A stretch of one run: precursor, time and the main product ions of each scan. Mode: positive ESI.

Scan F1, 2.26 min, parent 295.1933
strong (>30%): 295.1937
medium (5-30%): 116.9685 195.0342 237.0848
weak (<5%): 56.9658 71.9531 117.9715 134.9773 196.0384 225.1121 276.9817

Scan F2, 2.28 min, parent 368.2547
strong (>30%): 368.2592
medium (5-30%): 149.0233 295.1955 307.9763 310.1661 313.2050 333.2037 351.2006
weak (<5%): 100.1129 123.1294 149.0150 161.8491 229.9054 287.9008 327.2332 351.2304 351.2474

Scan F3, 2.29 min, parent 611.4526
strong (>30%): 295.1953 551.4335
medium (5-30%): 313.2054 355.2153 569.4448 611.4539
weak (<5%): 491.2315

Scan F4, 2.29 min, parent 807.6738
strong (>30%): 295.1938 551.4321 807.6735
medium (5-30%): 313.2080 490.2302 491.2290 569.4506 747.4685
weak (<5%): 687.4199 748.4812

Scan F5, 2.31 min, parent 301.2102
strong (>30%): 283.2811 301.2114
medium (5-30%): 253.2726 265.2721
weak (<5%): 56.0524 180.9771 260.0778

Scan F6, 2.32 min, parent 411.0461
strong (>30%): 217.0176
medium (5-30%): 351.2267 411.0460
weak (<5%): 310.1702

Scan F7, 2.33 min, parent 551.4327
strong (>30%): 295.1939 551.4316
medium (5-30%): 184.0719 295.0076 313.2053 431.1914 491.2236
weak (<5%): 294.2572 331.2123 413.3225 431.2134 491.1919 493.3686

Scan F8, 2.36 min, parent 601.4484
strong (>30%): 345.2082 601.4474
medium (5-30%): 302.3049 541.2415
weak (<5%): 284.2917 363.2196

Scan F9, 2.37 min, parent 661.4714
strong (>30%): 345.2088 601.4479
medium (5-30%): 363.2223
weak (<5%): 405.2320

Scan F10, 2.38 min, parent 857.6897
strong (>30%): 345.2083 601.4476 821.5133
medium (5-30%): 184.0714 351.2368 363.2299 515.2307 515.2445 551.3147 680.4556 797.4656 797.5022 835.6002 839.4789 839.5129 839.5422 839.5887 857.6868

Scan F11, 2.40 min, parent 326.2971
strong (>30%): 308.2945 326.2967
medium (5-30%): 309.2777
weak (<5%): 57.0752 77.0411 81.0712 83.0861 93.0685 95.0883 105.0709 121.1034 183.1063 253.1159 278.2871 308.2610 309.2369 309.2591

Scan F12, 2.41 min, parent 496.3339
strong (>30%): 195.0352 496.3354
medium (5-30%): 116.9675 184.0731 283.1741
weak (<5%): 133.0884 134.9779 302.3110 443.3600 478.3233 479.3909

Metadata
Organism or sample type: Homo sapiens
Sample: material: cultured liver cells; strain: HepG2; method: positive mode QTOF
Data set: Metabolomics Workbench ST000665 - GNPS - Nonalcoholic fatty liver disease (NAFLD) Studies
